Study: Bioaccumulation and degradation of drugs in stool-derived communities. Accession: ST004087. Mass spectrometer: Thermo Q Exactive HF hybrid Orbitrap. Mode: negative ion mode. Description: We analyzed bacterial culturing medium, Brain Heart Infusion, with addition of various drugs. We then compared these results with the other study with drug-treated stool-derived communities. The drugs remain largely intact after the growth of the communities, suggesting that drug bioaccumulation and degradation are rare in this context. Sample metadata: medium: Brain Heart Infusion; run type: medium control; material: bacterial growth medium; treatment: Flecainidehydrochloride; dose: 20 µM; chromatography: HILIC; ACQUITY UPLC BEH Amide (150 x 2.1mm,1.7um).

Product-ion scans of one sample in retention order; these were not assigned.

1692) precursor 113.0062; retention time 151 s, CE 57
Peak: 85.9693 / 442
Peak: 71.4742 / 456
Peak: 68.9946 / 999
Peak: 60.5973 / 478
Peak: 60.2114 / 452

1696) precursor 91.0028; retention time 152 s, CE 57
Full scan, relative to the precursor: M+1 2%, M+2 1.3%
Peak: 62.4216 / 752
Peak: 53.6117 / 877
Peak: 52.9898 / 824
Peak: 52.6769 / 999
Peak: 52.3237 / 785

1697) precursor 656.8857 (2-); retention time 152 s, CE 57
Peak: 901.7189 / 346
Peak: 608.2146 / 264
Peak: 409.8391 / 307
Peak: 255.2769 / 324
Peak: 142.7707 / 273
Peak: 139.1355 / 277
Peak: 125.0308 / 260
Peak: 124.0425 / 301
Peak: 118.4685 / 303
Peak: 112.9850 / 999

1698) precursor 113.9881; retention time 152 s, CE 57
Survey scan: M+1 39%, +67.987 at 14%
Peak: 97.9300 / 826
Peak: 84.0102 / 999
Peak: 76.0233 / 756
Peak: 70.9605 / 681

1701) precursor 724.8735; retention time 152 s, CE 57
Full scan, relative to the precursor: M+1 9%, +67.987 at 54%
Peak: 673.7260 / 804
Peak: 514.3949 / 704
Peak: 504.5924 / 667
Peak: 329.1757 / 722
Peak: 316.9456 / 705
Peak: 222.1033 / 676
Peak: 112.9844 / 999
Peak: 104.9353 / 681
Peak: 62.9421 / 656

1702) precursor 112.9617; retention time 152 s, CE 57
Peak: 100.1252 / 305
Peak: 93.0215 / 360
Peak: 68.9949 / 999
Peak: 67.0968 / 351
Peak: 51.9868 / 408

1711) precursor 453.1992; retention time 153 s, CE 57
Peak: 453.1961 / 269
Peak: 377.0791 / 58
Peak: 376.8746 / 50
Peak: 248.9599 / 418
Peak: 180.9720 / 280
Peak: 128.0346 / 122
Peak: 112.9848 / 999
Peak: 109.0090 / 43

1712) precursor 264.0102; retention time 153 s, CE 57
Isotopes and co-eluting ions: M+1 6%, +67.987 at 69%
Peak: 196.0226 / 393
Peak: 153.8653 / 50
Peak: 129.6003 / 46
Peak: 128.0344 / 999
Peak: 95.8219 / 44
Peak: 62.7907 / 42
Peak: 53.1111 / 42

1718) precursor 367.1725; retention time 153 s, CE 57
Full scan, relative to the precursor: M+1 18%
Peak: 231.1331 / 78
Peak: 187.1080 / 999
Peak: 143.1185 / 175
Peak: 105.8573 / 58

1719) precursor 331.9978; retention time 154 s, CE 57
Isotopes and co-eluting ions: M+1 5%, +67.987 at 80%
Peak: 311.0620 / 58
Peak: 196.0222 / 660
Peak: 157.9894 / 58
Peak: 128.0345 / 999
Peak: 82.0985 / 51
Peak: 62.9228 / 64

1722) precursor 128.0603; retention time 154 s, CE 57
Peak: 128.0638 / 833
Peak: 113.1228 / 428
Peak: 108.0345 / 483
Peak: 84.0444 / 703
Peak: 82.0287 / 999

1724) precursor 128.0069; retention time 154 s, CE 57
Peak: 128.0055 / 720
Peak: 84.0445 / 278
Peak: 82.0289 / 999

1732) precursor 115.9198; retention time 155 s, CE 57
Peak: 115.9199 / 999
Peak: 99.9249 / 681

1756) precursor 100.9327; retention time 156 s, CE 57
Peak: 100.9328 / 999
Peak: 76.6965 / 231
Peak: 72.8623 / 231
Peak: 50.7825 / 182

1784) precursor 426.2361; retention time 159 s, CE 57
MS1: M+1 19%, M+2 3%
Peak: 426.2361 / 999
Peak: 242.1147 / 116
Peak: 198.1240 / 140
Peak: 180.1140 / 306
Peak: 127.0511 / 91
Peak: 113.0715 / 232
Peak: 104.9787 / 86
Peak: 82.0643 / 74

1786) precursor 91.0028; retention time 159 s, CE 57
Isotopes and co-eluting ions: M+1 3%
Peak: 89.1082 / 771
Peak: 87.9848 / 799
Peak: 83.0102 / 733
Peak: 78.9316 / 819
Peak: 73.0694 / 722
Peak: 73.0159 / 888
Peak: 68.0569 / 999
Peak: 62.9275 / 743
Peak: 60.0528 / 870
Peak: 58.0874 / 681
Peak: 58.0038 / 739
Peak: 55.9892 / 663
Peak: 52.9530 / 644

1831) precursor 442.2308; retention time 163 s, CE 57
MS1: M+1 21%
Peak: 442.2315 / 999
Peak: 294.3070 / 72
Peak: 242.1158 / 70
Peak: 207.2538 / 75
Peak: 180.1133 / 240
Peak: 127.0510 / 90
Peak: 113.0716 / 169
Peak: 111.0193 / 61
Peak: 78.0788 / 72

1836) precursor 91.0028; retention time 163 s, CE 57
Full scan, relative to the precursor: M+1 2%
Peak: 81.1860 / 999
Peak: 65.9406 / 992

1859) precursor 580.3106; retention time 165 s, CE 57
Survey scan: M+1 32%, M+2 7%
Peak: 580.3116 / 999
Peak: 443.3882 / 152
Peak: 74.0258 / 161
Peak: 52.0557 / 175

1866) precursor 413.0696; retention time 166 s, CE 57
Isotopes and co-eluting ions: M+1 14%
Peak: 228.7495 / 999
Peak: 146.6438 / 925
Peak: 114.0548 / 948
Peak: 71.3470 / 903

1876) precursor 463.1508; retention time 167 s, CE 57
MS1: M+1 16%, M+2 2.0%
Peak: 463.1526 / 999
Peak: 368.3608 / 215
Peak: 348.1225 / 407
Peak: 347.1407 / 314
Peak: 259.8528 / 236
Peak: 250.2478 / 225
Peak: 222.9644 / 188
Peak: 162.9443 / 217

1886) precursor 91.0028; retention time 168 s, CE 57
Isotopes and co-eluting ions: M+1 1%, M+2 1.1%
Peak: 83.7690 / 922
Peak: 66.7987 / 999
Peak: 60.7253 / 979

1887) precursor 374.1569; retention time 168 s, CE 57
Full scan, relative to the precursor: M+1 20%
Peak: 356.1439 / 999
Peak: 230.8351 / 819
Peak: 104.9418 / 859
Peak: 93.8923 / 886

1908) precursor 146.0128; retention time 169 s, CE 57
Peak: 128.0344 / 462
Peak: 102.0552 / 999

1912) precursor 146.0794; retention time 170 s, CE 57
Peak: 128.0346 / 432
Peak: 102.0552 / 999

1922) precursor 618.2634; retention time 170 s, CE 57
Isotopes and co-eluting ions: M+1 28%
Peak: 462.6548 / 999
Peak: 380.0258 / 892
Peak: 63.9691 / 871
Peak: 58.9448 / 799
Peak: 52.0621 / 770

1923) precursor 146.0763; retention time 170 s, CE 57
Peak: 128.0345 / 419
Peak: 102.0552 / 999

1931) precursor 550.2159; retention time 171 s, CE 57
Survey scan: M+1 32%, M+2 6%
Peak: 550.2145 / 999
Peak: 129.7491 / 327
Peak: 118.4735 / 350
Peak: 97.2289 / 365
Peak: 80.7229 / 283
Peak: 78.6578 / 334
Peak: 68.8906 / 352
Peak: 67.4328 / 294
Peak: 63.5139 / 281

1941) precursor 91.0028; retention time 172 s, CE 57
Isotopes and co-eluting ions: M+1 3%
Peak: 86.4726 / 742
Peak: 86.0204 / 713
Peak: 81.5225 / 673
Peak: 72.0611 / 703
Peak: 71.4250 / 601
Peak: 68.7694 / 666
Peak: 66.7847 / 637
Peak: 61.3627 / 999
Peak: 61.3592 / 710

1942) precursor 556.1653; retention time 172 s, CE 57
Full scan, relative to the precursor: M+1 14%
Peak: 331.8841 / 999
Peak: 78.9580 / 912
Peak: 66.9172 / 903
Peak: 62.9131 / 880
